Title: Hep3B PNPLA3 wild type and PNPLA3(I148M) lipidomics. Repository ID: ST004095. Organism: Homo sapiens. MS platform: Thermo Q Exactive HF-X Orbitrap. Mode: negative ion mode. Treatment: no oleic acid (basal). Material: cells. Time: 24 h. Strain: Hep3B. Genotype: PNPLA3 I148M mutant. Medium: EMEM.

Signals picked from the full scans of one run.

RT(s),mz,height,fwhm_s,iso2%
755,940.5510,2.9e5,27,-
755,201.4000,2.5e5,17,-
755,1554.1314,2.5e5,7,-
756,201.3946,3.4e5,16,-
756,744.5204,2.3e5,8,-
756,729.5266,2.5e5,5,-
756,302.8280,2.4e5,19,-
757,795.5546,3.4e5,18,-
759,804.4374,3.6e5,8,-
760,425.3998,1.9e5,19,-
760,207.6532,1.8e5,13,-
761,831.0156,2.6e5,4,-
761,1594.1790,2.3e5,6,-
761,207.6481,2.2e5,17,-
761,888.5373,2.0e5,5,-
762,830.1574,2.7e5,4,-
763,1659.1603,2.9e5,9,-
763,649.5147,2.6e5,10,-
763,796.5490,2.3e5,20,-
763,963.6290,2.2e5,4,-
763,797.9280,1.9e5,10,-
764,793.6307,1.9e5,5,-
764,832.0391,1.4e5,4,-
765,830.6638,3.5e5,10,-
765,960.5510,2.3e5,19,-
766,1479.1105,2.9e5,9,-
766,837.6104,2.5e5,17,-
766,1450.0826,1.9e5,9,-
767,722.1437,2.2e5,10,-
768,710.9697,2.5e5,7,-
768,716.8742,2.3e5,4,-
768,779.5217,1.3e5,4,-
769,888.5766,3.2e5,11,-
769,846.4809,2.9e5,11,-
769,1570.1024,2.4e5,12,-
769,830.1401,2.0e5,11,-
769,302.8326,1.8e5,6,-
769,731.6236,1.6e5,9,-
769,716.1675,2.8e5,4,-
769,772.5777,2.6e5,9,-
770,1614.1659,1.9e5,8,-
770,756.5502,1.4e5,10,-
771,212.9789,2.2e5,22,-
772,742.1561,3.5e5,10,-
772,803.6196,1.9e5,11,-
772,743.1687,1.8e5,4,-
772,1463.0790,1.6e5,6,-
772,1640.1858,1.3e5,5,-
773,736.6821,3.6e5,10,-
773,748.4677,3.0e5,11,-
773,737.6734,2.0e5,12,-
773,811.2683,1.9e5,6,-
773,1615.1708,1.8e5,4,-
774,922.5788,3.4e5,8,-
774,878.5138,2.7e5,7,-
774,1508.0661,1.7e5,5,-
774,826.5012,1.6e5,10,-
775,1531.1382,2.1e5,6,-
775,1641.1878,1.8e5,9,-
775,727.6481,1.2e5,7,-
776,866.5835,2.2e5,10,-
776,762.5299,2.2e5,7,-
776,1175.2903,1.9e5,8,-
776,875.5706,1.6e5,5,-
776,749.4867,1.4e5,9,-
776,1173.2912,1.4e5,4,-
776,214.1349,1.2e5,8,-
776,923.5832,2.4e5,10,-
776,242.9434,1.1e5,8,-
777,862.5606,3.8e5,10,-
778,861.5470,2.0e5,5,-
778,1174.2921,1.3e5,8,-
780,214.3592,3.4e5,13,-
781,816.5741,2.6e5,21,-
781,302.8349,1.5e5,8,-
782,1075.8848,2.9e5,8,-
782,302.8283,2.0e5,18,-
782,473.2827,1.8e5,32,-
783,881.5272,3.4e5,10,-
783,850.5013,3.3e5,10,-
783,1579.1489,3.0e5,10,-
783,768.4638,2.7e5,5,-
783,1515.1198,2.3e5,5,-
783,701.5844,1.8e5,23,-
783,747.6175,3.4e5,16,-
783,303.2328,2.4e5,8,-
784,913.5811,3.6e5,7,-
784,766.4103,3.3e5,4,-
784,481.3325,2.1e5,25,-
784,731.6209,1.7e5,13,-
785,902.5158,3.6e5,14,-
785,1562.1064,2.9e5,10,-
786,898.5049,1.4e5,5,-
786,778.6182,1.4e5,11,-
787,828.5751,2.6e5,21,-
787,652.5127,2.2e5,5,-
787,760.5148,1.3e5,34,-
787,922.5146,1.1e5,4,-
788,802.6146,8.6e4,8,-
788,964.4862,7.5e4,3,-
788,702.5885,7.2e4,15,-
788,302.8318,6.1e4,17,-
789,221.1544,7.2e4,21,-
789,1327.8100,1.1e5,8,-
789,928.5301,9.2e4,5,-
790,777.6116,3.5e5,11,-
790,838.5983,1.2e5,12,-
790,960.5500,1.1e5,23,-
790,751.5401,7.7e4,11,-
790,1034.5533,6.3e4,27,-
790,329.0328,6.3e4,7,-
790,1008.5389,5.0e4,26,-
791,827.5652,2.1e5,12,-
791,829.5815,1.4e5,13,-
791,808.5878,1.1e5,12,-
791,846.5483,9.8e4,23,-
791,934.5346,9.6e4,19,-
791,763.6050,8.4e4,21,-
791,1574.1357,8.4e4,5,-
791,821.5663,8.1e4,14,-
792,704.5237,2.8e5,10,-
792,966.5660,1.9e5,24,-
792,940.5513,1.3e5,27,-
792,1591.1693,1.0e5,15,-
792,866.5815,7.5e4,13,-
793,874.5705,1.2e5,21,-
793,804.6646,1.1e5,15,-
793,837.6094,6.1e4,12,-
794,830.5001,1.2e5,19,-
794,831.0342,7.6e4,9,-
794,904.5291,7.2e4,5,-
794,839.6072,6.7e4,16,-
794,297.1530,6.7e4,36,-
794,935.5392,6.0e4,17,-
794,736.6458,4.8e4,4,-
795,856.5295,1.9e5,18,-
795,1590.1677,1.3e5,10,-
795,1616.1841,1.2e5,10,-
795,764.5222,6.7e4,8,-
795,1516.1340,6.6e4,3,-
795,1532.0808,6.6e4,7,-
795,805.6253,6.4e4,11,-
795,854.5441,5.4e4,8,-
795,788.5015,5.0e4,10,-
795,232.9310,5.0e4,21,-
795,242.1760,4.0e4,68,-
796,1379.8419,2.7e5,7,35
796,1529.1331,2.5e5,9,21
796,1486.0849,2.0e5,7,43
796,961.5532,7.5e4,18,-
796,924.5091,6.6e4,7,-
796,947.5057,6.6e4,6,-
796,1570.1033,6.3e4,10,-
796,1508.0689,5.6e4,4,-
796,727.6012,4.3e4,14,-
796,645.4500,4.3e4,19,-
796,762.6007,1.7e5,22,-
796,826.5013,1.0e5,9,-
796,1512.0945,8.7e4,12,-
796,737.5828,6.7e4,10,-
796,1596.1184,5.6e4,13,-
796,822.5648,5.3e4,6,-
796,207.6482,5.0e4,16,-
796,248.9526,4.7e4,8,-
797,872.4980,3.1e5,8,-
797,853.6442,2.6e5,14,-
797,1502.1165,1.6e5,10,65
797,900.5852,1.4e5,21,-
797,940.4855,1.0e5,11,-
797,1045.8594,6.7e4,17,-
797,220.8771,6.3e4,19,-
797,484.4449,6.0e4,10,-
797,761.5169,5.9e4,20,-
797,1517.1315,5.2e4,6,-
797,271.2280,4.3e4,42,-
797,716.6173,4.3e4,9,-
797,215.0921,4.1e4,17,-
798,1192.7573,2.8e5,6,-
798,801.5725,2.2e5,14,-
798,946.5011,1.2e5,12,-
798,825.6346,6.9e4,20,-
798,1008.4719,6.7e4,9,-
798,817.5756,6.0e4,21,-
798,737.6729,5.2e4,10,-
798,968.5722,4.4e4,14,-
799,736.6828,9.2e4,10,-
799,748.4670,8.9e4,8,-
799,944.5724,6.9e4,15,-
800,841.6254,5.5e4,12,-
800,455.4107,5.1e4,18,-
800,941.6087,4.8e4,4,-
801,915.5983,3.4e5,6,17
801,841.5785,9.1e4,13,-
801,923.5837,5.0e4,18,-
801,426.4035,4.6e4,18,-
802,794.6331,3.5e5,18,-
802,815.6051,2.2e5,23,-
802,715.6133,7.0e4,24,-
802,914.5522,4.9e4,11,-
802,1675.1726,4.6e4,5,-
